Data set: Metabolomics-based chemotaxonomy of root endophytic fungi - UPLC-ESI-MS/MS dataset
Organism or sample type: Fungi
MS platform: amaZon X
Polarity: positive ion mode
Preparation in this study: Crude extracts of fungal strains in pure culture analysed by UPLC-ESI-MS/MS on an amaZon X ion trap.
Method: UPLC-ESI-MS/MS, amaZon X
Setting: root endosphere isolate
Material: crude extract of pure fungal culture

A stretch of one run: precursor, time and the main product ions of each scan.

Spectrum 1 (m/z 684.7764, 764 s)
{"mass": [282.048,283.146,300.180,601.209,630.383,648.643,649.550,666.227,666.641,667.660,668.331,668.600],
 "rel_int": [67,54,36,39,39,142,87,33,999,428,40,94]}

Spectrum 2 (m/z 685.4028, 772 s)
{"mass": [639.404,648.553,649.664,666.637,667.613,668.625],
 "rel_int": [91,66,31,999,532,131]}

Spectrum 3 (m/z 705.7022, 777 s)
{"mass": [208.987,284.209,311.115,335.047,381.086,384.928,388.147,394.016,406.991,444.727,473.241,485.335,507.053,517.116,531.334,533.241,543.287,548.271,561.414,563.246,565.586,593.491,614.335,617.430,624.149,641.428,644.405,659.312,667.272,669.491,673.490,686.398,687.270,688.480,689.477,690.433],
 "rel_int": [451,199,300,768,238,229,332,273,704,379,301,259,270,212,430,194,262,195,367,296,209,301,207,381,259,378,262,999,203,284,318,575,598,589,792,324]}

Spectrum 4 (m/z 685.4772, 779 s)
{"mass": [282.164,543.370,638.551,639.581,648.619,649.425,666.619,667.602,668.538,669.484],
 "rel_int": [54,45,280,110,113,35,999,484,597,165]}

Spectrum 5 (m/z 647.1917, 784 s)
{"mass": [234.913,268.864,278.212,282.334,290.980,293.053,320.084,321.116,330.019,347.012,377.053,385.000,391.115,425.033,434.991,441.074,451.965,496.122,515.147,518.428,538.179,549.181,564.272,581.054,587.679,591.274,591.519,592.284,609.335,613.280,627.332,628.116,628.358,629.462,631.322,645.409],
 "rel_int": [436,132,158,214,121,145,118,165,237,128,220,338,140,190,135,999,136,206,176,197,124,211,167,165,135,403,135,307,207,151,456,198,196,418,251,688]}

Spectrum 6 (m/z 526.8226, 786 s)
{"mass": [263.959,270.148,271.135,282.197,283.122,300.105,301.248,508.363],
 "rel_int": [31,999,322,97,40,137,46,59]}

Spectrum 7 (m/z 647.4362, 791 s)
{"mass": [234.856,290.831,311.117,328.941,337.118,346.959,361.928,366.940,383.053,384.699,385.058,385.984,406.209,441.046,441.876,443.213,449.084,466.201,475.241,479.209,484.115,493.063,523.194,535.265,536.180,544.241,564.115,565.120,566.108,567.090,591.302,592.140,600.399,627.456,628.443,645.505],
 "rel_int": [120,140,77,109,74,106,67,124,83,71,334,144,95,999,251,63,84,64,66,109,85,66,84,61,61,72,67,737,96,73,262,110,89,61,62,72]}

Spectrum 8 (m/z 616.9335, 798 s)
{"mass": [188.991,202.959,226.178,236.116,264.230,265.089,278.084,282.152,283.227,300.043,301.081,301.261,312.178,318.082,320.209,328.115,337.084,342.247,356.220,360.144,361.208,396.334,398.116,449.085,461.022,520.678,544.616,579.553,597.334,598.434,598.840,599.337,615.247],
 "rel_int": [50,36,47,36,30,56,42,171,31,175,83,39,37,80,44,40,34,85,46,999,227,36,61,42,32,43,46,32,138,172,50,43,53]}

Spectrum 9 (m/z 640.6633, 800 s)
{"mass": [274.053,283.098,284.153,296.116,301.022,311.033,311.301,340.272,340.865,356.928,358.125,371.053,380.365,384.053,414.980,423.092,441.209,451.084,478.084,484.272,496.084,501.246,527.365,528.378,548.428,561.242,566.152,581.584,594.022,595.397,597.304,603.854,613.305,621.270,622.273,623.360],
 "rel_int": [94,999,354,54,72,60,94,53,74,71,62,118,61,112,146,60,67,94,55,113,106,76,104,115,91,62,57,168,135,96,121,71,95,275,334,168]}

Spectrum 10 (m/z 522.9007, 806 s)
{"mass": [268.336,268.775,270.288,285.991,298.198,299.260,300.210,506.211],
 "rel_int": [77,56,748,57,999,239,81,111]}

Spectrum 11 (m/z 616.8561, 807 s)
{"mass": [220.888,235.053,254.209,277.053,296.084,300.073,309.022,309.232,310.334,318.887,319.990,332.241,334.151,334.991,346.991,360.112,362.053,364.178,461.116,469.084,472.120,487.272,515.398,527.272,533.000,533.960,537.209,566.179,570.272,580.490,596.782,597.312,598.459,598.775,599.397,601.303],
 "rel_int": [433,435,340,199,269,402,635,919,197,276,245,242,485,206,299,947,295,287,562,200,874,219,290,571,386,346,210,373,634,283,999,698,272,350,327,271]}

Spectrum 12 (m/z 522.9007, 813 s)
{"mass": [188.986,265.210,270.168,271.176,298.290,299.178,477.152,506.240],
 "rel_int": [37,88,999,62,882,120,87,136]}

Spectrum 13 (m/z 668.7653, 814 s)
{"mass": [224.866,232.959,266.803,283.140,284.155,284.956,300.116,311.199,312.239,324.053,346.053,368.084,374.959,386.928,422.179,455.053,457.272,464.022,471.106,473.053,497.209,521.178,523.303,543.209,564.241,583.180,585.228,587.147,606.649,624.210,630.428,631.489,634.232,649.158,651.387,652.534],
 "rel_int": [91,67,115,999,137,93,60,873,303,134,92,139,124,79,121,62,90,132,135,66,59,81,73,66,74,126,271,117,184,115,97,83,60,83,179,412]}

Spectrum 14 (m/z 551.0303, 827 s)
{"mass": [285.149,296.208,297.147,298.182,299.143,435.053,484.991,523.272,532.303,535.302],
 "rel_int": [60,72,56,999,201,39,42,69,104,61]}

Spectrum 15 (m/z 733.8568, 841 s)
{"mass": [235.834,267.896,275.990,310.991,323.959,341.115,348.750,354.116,372.897,400.116,418.989,462.991,465.178,479.115,487.193,505.151,507.147,515.178,518.089,519.147,547.223,562.959,588.646,589.301,593.241,649.179,671.366,673.679,696.429,702.616,704.553,714.834,715.401,716.680,717.522,717.838],
 "rel_int": [304,127,223,457,259,122,336,417,270,546,115,217,130,375,124,501,427,210,379,301,233,171,242,276,680,135,456,190,366,140,360,164,236,999,419,585]}

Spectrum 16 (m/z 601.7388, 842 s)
{"mass": [265.209,317.960,321.115,326.333,328.834,340.959,355.084,418.991,438.490,502.022,557.396,558.584,568.245,569.397,582.400,582.632,583.354,584.523],
 "rel_int": [87,49,78,36,152,99,60,41,75,86,37,63,53,96,999,66,619,210]}

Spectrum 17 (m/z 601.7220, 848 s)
{"mass": [198.866,239.116,319.085,336.053,337.179,339.052,369.898,378.303,415.055,438.240,487.111,488.991,521.082,523.365,538.272,540.020,554.522,564.181,582.419,583.258,583.571,584.313,584.578],
 "rel_int": [215,274,87,157,102,58,233,201,46,164,40,446,89,54,167,51,81,74,999,252,66,99,199]}

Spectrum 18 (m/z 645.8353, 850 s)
{"mass": [194.803,200.022,216.209,224.022,232.177,232.959,258.990,279.021,297.075,311.024,316.991,334.980,348.021,352.896,358.682,368.020,370.084,391.053,404.176,406.060,458.179,475.083,489.403,499.272,502.459,504.237,529.272,561.241,564.053,565.244,565.466,587.334,589.240,597.491,626.335,627.507],
 "rel_int": [364,717,669,428,173,358,189,475,505,339,257,453,188,216,315,215,363,999,171,610,842,217,946,368,421,211,228,734,316,642,501,292,536,983,363,758]}

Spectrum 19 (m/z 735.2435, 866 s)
{"mass": [385.100,386.053,501.228,502.219,503.208,504.133,515.181,516.316,517.162,517.876,518.493,519.196,519.770,520.154,520.658,521.042,534.108,535.191,635.181,652.195,652.471,653.257,653.779,654.299,655.204,655.368,656.187,714.876,731.488,732.515,733.424],
 "rel_int": [291,160,999,305,155,37,45,33,161,45,40,786,39,392,46,95,38,36,33,46,60,921,85,795,92,31,50,43,260,96,115]}

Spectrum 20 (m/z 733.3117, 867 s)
{"mass": [385.089,386.053,486.088,500.716,501.210,502.179,515.240,517.149,519.215,520.141,521.167,635.298,652.523,652.738,653.297,653.812,654.287,655.212,731.456],
 "rel_int": [153,43,31,44,542,238,38,59,576,151,43,66,52,39,999,55,206,35,196]}

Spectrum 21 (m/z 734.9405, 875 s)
{"mass": [256.303,282.995,300.928,325.116,383.022,418.303,421.022,435.058,436.110,450.147,453.147,455.115,480.274,497.240,498.334,501.931,518.747,519.866,520.230,523.272,535.115,538.616,561.209,577.444,592.210,593.460,635.210,647.553,652.022,653.955,654.324,655.709,691.263,715.303,716.487,716.807],
 "rel_int": [190,205,144,468,152,239,286,389,117,186,135,141,165,384,177,164,233,123,241,155,131,193,170,301,120,132,163,137,208,657,999,119,302,162,129,150]}

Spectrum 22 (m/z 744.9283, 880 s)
{"mass": [607.255,608.325,663.383,664.401,665.349,675.367],
 "rel_int": [106,111,999,588,86,33]}

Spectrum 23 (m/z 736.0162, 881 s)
{"mass": [533.119,653.361,654.301,655.320],
 "rel_int": [56,999,728,163]}

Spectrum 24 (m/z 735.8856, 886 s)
{"mass": [252.146,429.116,439.054,442.959,445.146,493.144,493.341,518.240,542.149,554.272,561.147,571.303,615.335,634.649,636.584,652.413,653.334,653.846,654.259,655.343,656.267,656.351,661.240,663.084,663.366,663.623,677.418,680.146,700.679,733.385,734.307],
 "rel_int": [54,41,120,45,64,117,39,47,30,60,76,38,52,145,46,115,36,268,174,999,252,63,59,55,79,47,35,49,87,130,238]}

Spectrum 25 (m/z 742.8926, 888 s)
{"mass": [607.349,608.273,663.388,664.327],
 "rel_int": [103,49,999,195]}

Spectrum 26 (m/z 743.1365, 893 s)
{"mass": [607.308,608.288,663.367,664.409,665.398],
 "rel_int": [145,108,999,500,86]}

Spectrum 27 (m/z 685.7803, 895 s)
{"mass": [264.209,278.084,282.084,287.865,299.209,304.084,320.022,328.990,371.084,384.147,405.244,428.135,429.065,430.053,431.115,491.062,499.334,515.316,516.367,554.178,558.335,595.272,597.053,603.361,604.230,604.432,604.688,606.147,616.302,624.281,639.238,640.296,656.584,661.866,666.607,667.273],
 "rel_int": [226,188,375,232,301,280,230,333,240,224,225,999,638,196,224,586,199,806,561,188,299,507,385,706,212,278,202,226,216,717,511,474,186,502,922,290]}

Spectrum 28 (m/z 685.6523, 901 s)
{"mass": [210.960,283.053,284.739,285.099,293.147,300.147,326.741,371.022,384.368,404.082,405.074,421.210,428.282,428.967,509.962,535.150,547.241,552.769,573.242,589.553,603.179,603.402,614.522,616.521,617.271,628.302,639.183,640.053,640.372,649.648,666.645,666.936,668.447,668.585,669.216,669.469],
 "rel_int": [278,221,113,145,426,526,350,247,421,148,513,147,999,651,170,129,373,206,218,290,488,652,759,253,160,134,647,160,125,227,344,742,316,237,187,300]}

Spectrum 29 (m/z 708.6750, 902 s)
{"mass": [607.329,608.332,663.376,664.380,665.281],
 "rel_int": [257,152,999,316,37]}

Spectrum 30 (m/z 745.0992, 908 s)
{"mass": [607.248,608.283,663.377,664.333,665.402,667.267],
 "rel_int": [127,59,999,480,161,35]}

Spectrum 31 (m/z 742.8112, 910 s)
{"mass": [607.275,608.303,663.346,664.312],
 "rel_int": [138,107,999,372]}

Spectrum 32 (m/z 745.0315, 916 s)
{"mass": [311.147,348.022,355.116,386.959,413.120,462.976,521.085,583.397,602.272,608.241,639.527,661.649,663.341,664.396,665.104,665.469,667.210,727.416,743.377],
 "rel_int": [46,32,40,58,51,64,57,72,53,54,38,63,369,999,73,321,36,66,45]}

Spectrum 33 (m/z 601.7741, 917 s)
{"mass": [184.927,201.084,243.055,262.147,318.143,319.009,320.043,321.073,326.116,332.116,339.334,348.966,415.053,459.154,471.210,476.053,529.053,547.241,551.209,558.365,585.460],
 "rel_int": [67,77,39,83,85,287,75,83,75,92,86,999,97,136,78,44,73,41,31,76,39]}

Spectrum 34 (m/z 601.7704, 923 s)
{"mass": [247.178,282.959,295.145,319.990,348.981,349.959,487.023,487.275,527.083,544.147,557.302],
 "rel_int": [128,97,60,177,999,226,126,264,33,95,87]}

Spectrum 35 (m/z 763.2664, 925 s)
{"mass": [413.125,414.145,528.867,529.263,530.229,531.258,543.276,545.286,546.136,547.282,547.897,548.247,549.273,561.135,664.188,681.361,681.966,682.359,683.324,758.299,759.514],
 "rel_int": [259,52,58,909,264,110,44,77,45,623,31,173,81,61,44,999,113,337,128,31,38]}

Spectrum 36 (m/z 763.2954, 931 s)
{"mass": [376.834,385.115,408.056,413.138,484.835,487.210,493.084,508.053,530.209,546.524,547.053,547.953,548.269,549.344,559.303,563.241,582.459,600.740,607.522,619.428,631.335,649.490,655.335,664.147,681.187,682.299,682.601,683.491,700.366,701.366,718.616,725.335,744.585,746.837,747.428,761.460],
 "rel_int": [238,99,150,206,74,63,89,75,167,72,143,130,309,109,85,104,149,95,136,148,64,106,63,88,303,999,75,218,77,167,69,133,89,61,82,168]}

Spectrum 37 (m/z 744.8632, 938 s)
{"mass": [255.084,322.994,338.115,460.959,463.111,515.210,529.992,577.366,603.557,607.276,608.365,609.364,621.334,634.522,647.085,658.272,661.554,663.426,664.386,665.470,666.366,667.491,673.335,678.553,683.429,700.335,707.647,725.273,726.209,727.335],
 "rel_int": [66,86,39,87,293,67,106,86,69,209,112,30,52,70,58,111,184,239,999,179,206,137,78,102,65,222,120,218,131,48]}

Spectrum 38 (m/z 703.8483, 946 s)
{"mass": [256.923,262.995,284.957,286.019,313.053,390.954,418.972,419.844,421.209,435.055,453.146,463.196,484.132,518.335,563.405,563.723,564.555,569.242,569.900,570.244,571.137,603.897,621.314,622.262,671.617,672.451,683.428,686.522,701.588,702.316],
 "rel_int": [36,201,53,37,33,51,481,41,30,36,38,58,49,36,431,77,47,999,33,390,35,53,124,92,43,58,67,40,33,33]}

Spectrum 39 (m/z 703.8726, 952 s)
{"mass": [258.959,282.147,304.303,316.024,322.147,352.990,406.147,418.899,419.077,426.084,452.336,466.167,479.927,495.242,552.210,562.249,562.396,563.483,564.425,564.626,569.278,570.397,618.522,620.428,621.326,630.522,636.209,654.459,656.402,656.666,657.490,659.209,669.338,672.482,684.397,686.397],
 "rel_int": [123,108,175,159,106,74,61,167,105,61,98,126,77,55,133,136,91,999,431,86,237,140,69,116,160,65,147,159,91,76,79,101,159,523,62,99]}

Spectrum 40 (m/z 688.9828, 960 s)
{"mass": [268.022,311.022,312.084,335.959,340.897,350.115,408.086,424.053,425.021,425.212,433.022,475.428,501.145,515.272,517.235,521.116,523.198,524.391,531.179,559.584,569.303,571.691,583.176,591.366,595.303,603.272,605.270,606.583,607.241,608.359,641.491,644.210,653.491,657.616,669.262,687.342],
 "rel_int": [96,309,262,464,259,400,516,401,148,332,84,628,137,272,68,344,42,79,756,113,443,129,106,369,149,526,136,161,999,978,481,80,161,271,469,145]}
